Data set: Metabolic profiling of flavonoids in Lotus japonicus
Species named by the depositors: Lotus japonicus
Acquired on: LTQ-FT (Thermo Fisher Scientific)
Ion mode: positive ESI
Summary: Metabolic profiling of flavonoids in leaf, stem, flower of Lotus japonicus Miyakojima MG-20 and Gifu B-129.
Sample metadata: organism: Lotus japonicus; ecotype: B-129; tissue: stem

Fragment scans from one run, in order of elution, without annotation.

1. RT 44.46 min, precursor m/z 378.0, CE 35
310.0 (100), 309.2 (27), 311.0 (15), 308.0 (5)

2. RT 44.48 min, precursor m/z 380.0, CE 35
312.0 (100), 311.0 (42), 310.0 (20), 312.9 (13)

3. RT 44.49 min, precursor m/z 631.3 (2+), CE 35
476.9 (100), 558.0 (57), 549.9 (44), 953.1 (36), 777.1 (23), 387.0 (23), 467.9 (22), 468.9 (17), 615.1 (15), 791.0 (13), 477.6 (9), 299.1 (8), 597.2 (7), 462.0 (6), 379.9 (6), 290.2 (6), 952.5 (6), 396.0 (5), 954.1 (4), 308.0 (4), 309.1 (4), 381.2 (3)

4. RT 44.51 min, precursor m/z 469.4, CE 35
455.2 (100), 451.2 (96), 454.5 (82), 455.9 (61), 426.1 (46), 450.3 (44), 235.3 (41), 423.1 (38), 285.1 (28), 297.1 (28), 309.0 (26), 439.1 (25), 458.9 (23), 443.4 (23), 388.1 (23), 425.0 (22), 453.2 (22), 433.1 (21), 437.4 (21), 415.1 (20), 452.5 (20), 334.8 (20)

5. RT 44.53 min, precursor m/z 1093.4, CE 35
945.0 (100), 597.3 (38), 946.1 (26), 765.0 (22), 1073.3 (20), 439.4 (16), 1046.8 (14), 1049.4 (13), 421.3 (11), 872.1 (11), 602.8 (11), 753.1 (11), 1044.6 (10), 871.3 (9), 1010.4 (8), 914.4 (8), 632.9 (8), 598.9 (8), 617.1 (8), 917.7 (7), 940.8 (7), 1061.2 (7)

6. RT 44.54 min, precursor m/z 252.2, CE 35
207.0 (100), 208.2 (7), 175.0 (4)

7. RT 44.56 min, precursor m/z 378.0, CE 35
310.0 (100), 309.2 (23), 311.0 (13), 308.0 (6)

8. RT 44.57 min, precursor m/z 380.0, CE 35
311.9 (100), 311.0 (41), 310.0 (20), 312.9 (12)

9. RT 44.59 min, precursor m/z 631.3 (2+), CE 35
477.0 (100), 550.0 (50), 558.0 (45), 953.1 (30), 777.0 (23), 467.9 (22), 387.0 (21), 469.0 (20), 615.1 (15), 477.6 (13), 790.9 (12), 396.0 (10), 462.1 (7), 299.1 (7), 952.4 (7), 290.2 (6), 597.0 (6), 379.9 (4), 309.0 (4), 388.8 (4), 827.2 (4), 954.1 (3)

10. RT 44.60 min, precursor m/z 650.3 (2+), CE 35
481.1 (100), 541.0 (89), 991.2 (73), 1153.3 (71), 577.4 (65), 992.3 (56), 568.4 (46), 399.4 (42), 632.4 (39), 1154.3 (38), 496.5 (36), 1135.1 (35), 553.1 (34), 542.0 (32), 597.2 (31), 619.4 (30), 408.2 (30), 1136.4 (27), 815.3 (26), 797.3 (25), 1019.1 (24), 395.0 (23)

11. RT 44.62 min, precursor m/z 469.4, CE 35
306.0 (100), 454.4 (43), 425.2 (37), 452.4 (31), 378.3 (29), 443.0 (29), 451.3 (28), 152.1 (28), 305.0 (26), 426.2 (22), 386.8 (19), 151.2 (19), 297.1 (18), 370.6 (18), 288.3 (17), 407.5 (17), 450.2 (17), 396.4 (17), 423.3 (16), 427.2 (16), 285.2 (16), 460.7 (16)

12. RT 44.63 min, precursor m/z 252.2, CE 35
207.1 (100), 208.0 (8), 175.1 (5)

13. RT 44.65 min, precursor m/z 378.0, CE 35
309.9 (100), 309.1 (21), 310.9 (13), 308.0 (4)

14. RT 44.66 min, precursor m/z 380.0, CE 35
311.9 (100), 310.9 (42), 309.9 (17), 313.0 (11)

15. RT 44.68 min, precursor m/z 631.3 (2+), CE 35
477.0 (100), 549.9 (64), 953.0 (52), 558.0 (48), 777.1 (46), 467.9 (36), 387.0 (27), 615.1 (25), 468.9 (22), 791.0 (20), 395.9 (13), 299.1 (12), 290.2 (12), 380.0 (11), 461.9 (11), 541.0 (8), 759.1 (7), 597.0 (6), 381.0 (6), 388.9 (6), 308.9 (5), 307.8 (4)

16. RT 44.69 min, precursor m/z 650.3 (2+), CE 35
1153.3 (100), 540.9 (71), 577.3 (61), 481.1 (54), 553.3 (47), 538.4 (40), 568.3 (37), 1135.2 (35), 991.2 (35), 1154.3 (34), 522.9 (28), 619.2 (27), 992.2 (27), 632.4 (25), 542.1 (25), 1136.1 (24), 569.2 (23), 480.3 (22), 399.2 (22), 472.6 (21), 631.3 (21), 562.3 (20)

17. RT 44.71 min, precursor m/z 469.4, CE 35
306.1 (100), 305.1 (41), 151.1 (32), 288.1 (16), 152.1 (16), 454.9 (14), 451.2 (13), 307.2 (13), 167.0 (12), 387.1 (9), 454.2 (9), 450.2 (9), 287.2 (8), 378.3 (7), 309.2 (6), 458.9 (6), 452.9 (6), 433.0 (6), 168.2 (5), 165.2 (5), 290.3 (5), 153.1 (5)

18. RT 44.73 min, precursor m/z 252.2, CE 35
207.1 (100), 208.1 (10), 175.2 (3), 197.1 (2)

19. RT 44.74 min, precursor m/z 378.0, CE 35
310.0 (100), 309.2 (27), 311.0 (14), 308.0 (5)

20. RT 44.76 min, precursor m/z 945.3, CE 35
667.1 (100), 915.1 (46), 353.1 (28), 407.2 (27), 697.0 (27), 419.2 (27), 601.3 (26), 926.2 (25), 897.0 (25), 927.2 (24), 879.3 (24), 367.1 (23), 914.4 (21), 565.0 (20), 605.0 (19), 681.1 (19), 861.0 (18), 600.6 (17), 655.0 (14), 649.2 (14), 631.3 (14), 365.2 (13)

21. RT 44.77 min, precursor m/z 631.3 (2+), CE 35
477.1 (100), 467.9 (82), 777.1 (81), 953.0 (75), 550.1 (75), 558.0 (46), 468.9 (38), 386.9 (34), 615.0 (29), 461.9 (26), 290.1 (22), 592.0 (20), 791.2 (19), 299.1 (16), 381.1 (15), 395.9 (15), 388.9 (11), 597.3 (11), 371.0 (10), 523.0 (10), 309.2 (9), 379.9 (9)

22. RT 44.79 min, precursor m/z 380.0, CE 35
311.9 (100), 310.9 (45), 309.9 (15), 312.9 (12)

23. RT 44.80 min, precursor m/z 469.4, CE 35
306.1 (100), 305.1 (45), 235.3 (44), 151.1 (43), 451.2 (33), 307.2 (23), 152.1 (19), 288.1 (19), 452.0 (14), 167.2 (14), 455.2 (13), 450.2 (12), 425.0 (12), 382.3 (12), 423.0 (11), 315.1 (8), 309.3 (8), 168.2 (8), 426.8 (8), 459.3 (8), 454.2 (8), 287.0 (8)

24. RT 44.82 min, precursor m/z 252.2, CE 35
207.1 (100), 208.1 (7), 230.2 (2)

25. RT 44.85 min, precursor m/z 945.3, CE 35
926.0 (100), 667.1 (75), 926.9 (42), 925.2 (35), 915.1 (34), 879.2 (24), 582.9 (21), 353.2 (19), 897.0 (19), 601.0 (19), 649.1 (17), 407.2 (14), 565.2 (13), 681.2 (13), 365.1 (12), 367.2 (12), 696.8 (12), 443.1 (12), 909.1 (11), 631.0 (11), 914.4 (11), 655.0 (11)

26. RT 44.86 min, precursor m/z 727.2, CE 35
520.9 (100), 327.1 (96), 515.0 (89), 303.1 (71), 533.0 (67), 345.1 (55), 550.9 (38), 369.3 (22), 411.2 (20), 503.1 (18), 383.2 (17), 485.1 (15), 673.0 (13), 497.2 (10), 382.5 (10), 544.5 (9), 364.9 (8), 368.7 (8), 691.0 (8), 709.2 (7), 393.2 (6), 527.0 (6)

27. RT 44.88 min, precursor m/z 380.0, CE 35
311.9 (100), 311.0 (43), 309.9 (19), 312.9 (12)

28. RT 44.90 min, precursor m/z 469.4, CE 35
235.3 (100), 451.0 (46), 452.2 (43), 309.1 (36), 425.1 (27), 382.2 (17), 449.9 (17), 458.7 (16), 423.2 (15), 433.3 (15), 421.2 (14), 306.4 (13), 305.1 (11), 440.2 (11), 307.3 (11), 427.5 (10), 426.6 (10), 436.3 (10), 357.1 (10), 444.4 (9), 259.2 (9), 297.0 (8)

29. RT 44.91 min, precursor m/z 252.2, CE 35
207.1 (100), 208.1 (10), 175.1 (3), 230.4 (3)

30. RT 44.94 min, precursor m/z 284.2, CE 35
239.1 (100), 240.2 (8), 133.1 (2), 177.1 (2)
